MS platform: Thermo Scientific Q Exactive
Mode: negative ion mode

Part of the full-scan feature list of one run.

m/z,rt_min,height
78.959,9.49,3.2e7
390.900,9.49,1.0e6
314.905,9.49,6.1e5
176.936,9.50,9.5e6
216.928,9.50,1.3e6
96.970,9.51,1.3e8
194.946,9.51,1.9e7
292.923,9.51,4.7e6
125.900,9.51,1.0e6
97.000,9.55,1.8e6
158.925,9.55,7.9e5
78.981,9.56,5.2e5
96.939,9.59,1.5e6
78.937,9.59,4.4e5
96.961,9.60,2.4e6
96.939,9.63,1.5e6
96.961,9.65,2.1e6
579.027,9.68,1.9e6
97.000,9.68,1.5e6
289.010,9.68,5.8e5
96.939,9.72,1.1e6
252.491,9.75,4.2e5
505.988,9.76,8.7e6
426.022,9.76,1.2e6
126.905,9.76,8.7e5
603.965,9.76,4.4e5
96.939,9.77,8.8e5
273.002,9.83,7.3e5
134.047,9.83,5.5e5
97.000,9.84,8.9e5
97.000,9.89,6.7e5
216.928,9.89,5.9e5
96.939,9.91,6.7e5
96.960,9.91,5.4e5
96.961,9.93,5.4e5
96.939,9.98,5.5e5
97.000,10.03,4.5e5
96.939,10.03,4.1e5
97.000,10.09,4.9e5
280.036,10.11,7.5e5
96.939,10.11,4.5e5
168.043,10.15,3.1e6
121.030,10.20,2.4e6
482.961,10.21,7.1e5
242.080,10.22,5.5e6
131.083,10.27,1.1e6
126.905,10.29,6.3e5
126.905,10.39,6.2e5
126.905,10.46,5.8e5
611.145,10.56,1.2e6
667.064,10.56,4.4e5
305.069,10.57,5.9e5
114.936,10.57,4.8e5
742.068,10.60,5.9e5
126.905,10.60,5.5e5
121.031,10.71,9.3e5
121.030,10.81,2.0e6
105.990,10.83,1.6e6
121.030,11.22,2.0e6
145.098,11.34,2.5e6
121.030,11.35,1.9e6
121.030,11.42,1.9e6
121.030,11.52,1.9e6
121.030,12.17,1.8e6
121.030,12.53,2.1e6
217.003,12.70,1.2e6
147.030,12.88,7.4e5
88.988,12.95,5.7e5
96.960,12.99,6.4e5
116.929,13.02,9.8e5
191.020,13.06,4.0e6
121.030,13.06,2.0e6
121.030,13.21,2.0e6
121.030,13.29,1.8e6
121.030,13.63,2.0e6
121.031,13.70,3.4e6
119.035,13.74,7.9e6
121.031,14.00,3.8e6
119.035,14.67,9.6e6
75.009,14.67,2.1e6
103.040,14.67,5.5e5
98.025,14.67,4.4e5
111.020,14.67,4.3e5
121.030,15.10,1.8e6
115.040,15.34,1.2e6
121.030,15.35,3.2e6
130.087,15.35,1.9e6
116.072,15.35,1.2e6
125.900,15.42,7.6e5
119.035,15.44,3.0e7
83.025,15.44,5.9e6
89.024,15.44,5.6e6
75.009,15.44,5.5e6
98.025,15.44,1.3e6
103.040,15.44,1.1e6
129.056,15.44,1.0e6
87.009,15.44,7.5e5
116.036,15.44,6.3e5
117.020,15.44,5.5e5
134.047,15.45,6.0e6
120.035,15.45,1.3e6
111.020,15.45,8.1e5
117.056,15.45,4.9e5
143.071,15.45,4.0e5
147.030,15.54,8.4e5
133.014,15.55,5.1e5
96.960,15.55,4.2e5
119.035,15.56,2.1e7
75.008,15.56,2.9e6
120.035,15.56,2.0e6
98.025,15.56,6.8e5
88.988,15.56,5.2e5
191.020,15.57,8.5e6
116.929,15.57,9.3e5
111.009,15.57,6.8e5
194.946,15.58,1.1e6
196.895,15.58,5.8e5
96.970,15.59,1.9e7
78.959,15.59,4.5e6
176.936,15.60,4.6e5
174.947,15.70,5.7e5
119.035,15.76,8.1e6
119.035,15.85,1.2e7
75.008,15.85,1.7e6
120.035,15.85,1.6e6
103.040,15.85,6.8e5
111.020,15.85,6.4e5
121.031,15.92,5.3e6
121.031,15.97,1.1e7
119.035,15.97,1.0e7
120.035,15.97,2.2e6
179.038,16.07,5.1e5
119.035,16.08,1.2e7
134.047,16.08,2.9e6
120.035,16.08,2.0e6
75.008,16.08,1.5e6
103.040,16.08,5.9e5
111.020,16.08,5.2e5
121.031,16.11,9.5e5
121.030,16.16,1.8e6
121.031,16.22,7.7e6
121.031,16.37,6.8e6
111.020,16.37,4.6e5
121.031,16.43,4.5e6
121.031,16.53,4.8e6
119.035,16.64,6.0e6
119.035,16.70,7.7e6
111.020,16.70,4.2e5
121.031,16.74,5.1e6
121.031,16.87,1.4e6
119.035,16.99,1.2e7
134.047,16.99,3.5e6
120.035,16.99,2.2e6
75.009,16.99,1.3e6
111.020,16.99,6.4e5
103.040,16.99,5.4e5
389.291,16.99,4.9e5
194.906,17.22,1.2e6
119.035,17.26,1.2e7
121.031,17.26,8.7e6
120.035,17.26,1.5e6
111.020,17.26,6.3e5
121.030,17.27,2.0e6
111.020,17.32,5.4e5
120.038,17.32,5.0e5
119.035,17.37,1.2e7
120.035,17.37,2.0e6
134.047,17.38,3.2e6
121.030,17.42,5.1e6
111.020,17.42,5.4e5
134.047,17.61,2.3e6
235.954,17.62,6.1e5
121.030,17.66,3.6e6
111.020,17.70,4.6e5
121.031,17.78,4.0e6
121.031,17.84,6.7e6
155.002,17.86,8.8e6
121.030,17.86,3.6e6
156.001,17.86,4.8e5
172.958,17.90,8.8e5
121.031,17.95,6.1e6
111.020,17.95,5.5e5
94.981,18.01,5.5e6
121.030,18.48,1.7e6
